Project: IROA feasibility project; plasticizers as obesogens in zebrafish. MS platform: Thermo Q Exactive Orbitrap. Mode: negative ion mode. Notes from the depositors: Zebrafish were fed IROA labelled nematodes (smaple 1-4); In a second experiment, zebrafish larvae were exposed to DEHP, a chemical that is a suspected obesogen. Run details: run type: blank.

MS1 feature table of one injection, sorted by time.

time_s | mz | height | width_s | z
1022 | 166.028 | 5.5e4 | 1 | -
1022 | 94.029 | 5.1e4 | 2 | -
1022 | 79.006 | 5.1e4 | 2 | -
1022 | 220.063 | 4.6e4 | 2 | -
1022 | 192.044 | 3.7e4 | 1 | -
1022 | 175.026 | 3.4e4 | 3 | -
1022 | 235.074 | 2.9e4 | 2 | -
1022 | 199.050 | 2.7e4 | 2 | -
1022 | 207.031 | 2.6e4 | 1 | -
1022 | 221.047 | 1.9e4 | 1 | -
1022 | 198.031 | 1.7e4 | 2 | -
1022 | 178.062 | 1.3e4 | 2 | -
1022 | 185.071 | 7.2e4 | 4 | -
1022 | 160.070 | 3.2e4 | 4 | -
1022 | 225.053 | 2.2e4 | 2 | -
1022 | 173.065 | 3.3e4 | 3 | -
1022 | 81.004 | 2.2e4 | 3 | -
1022 | 238.085 | 1.1e4 | 2 | -
1023 | 110.012 | 3.6e4 | 2 | -
1023 | 212.081 | 1.3e4 | 3 | -
1023 | 83.045 | 1.7e4 | 2 | -
1024 | 92.002 | 2.4e4 | 3 | -
1024 | 125.031 | 2.0e4 | 4 | -
1024 | 105.037 | 1.1e4 | 2 | -
1024 | 98.012 | 7.1e4 | 5 | -
1024 | 93.045 | 6.5e4 | 6 | -
1024 | 106.071 | 1.6e4 | 2 | -
1024 | 112.999 | 9.5e3 | 3 | -
1025 | 109.934 | 1.5e4 | 3 | -
1025 | 162.982 | 1.6e4 | 9 | -
1025 | 81.009 | 1.4e4 | 2 | -
1025 | 119.012 | 1.2e4 | 2 | -
1025 | 112.015 | 2.9e4 | 6 | -
1026 | 87.019 | 6.4e4 | 3 | -
1026 | 114.031 | 2.0e4 | 4 | -
1026 | 128.047 | 1.6e4 | 6 | -
1026 | 156.021 | 1.2e4 | 2 | -
1026 | 110.024 | 9.6e3 | 4 | -
1026 | 148.003 | 9.0e3 | 2 | -
1026 | 102.022 | 5.2e4 | 2 | -
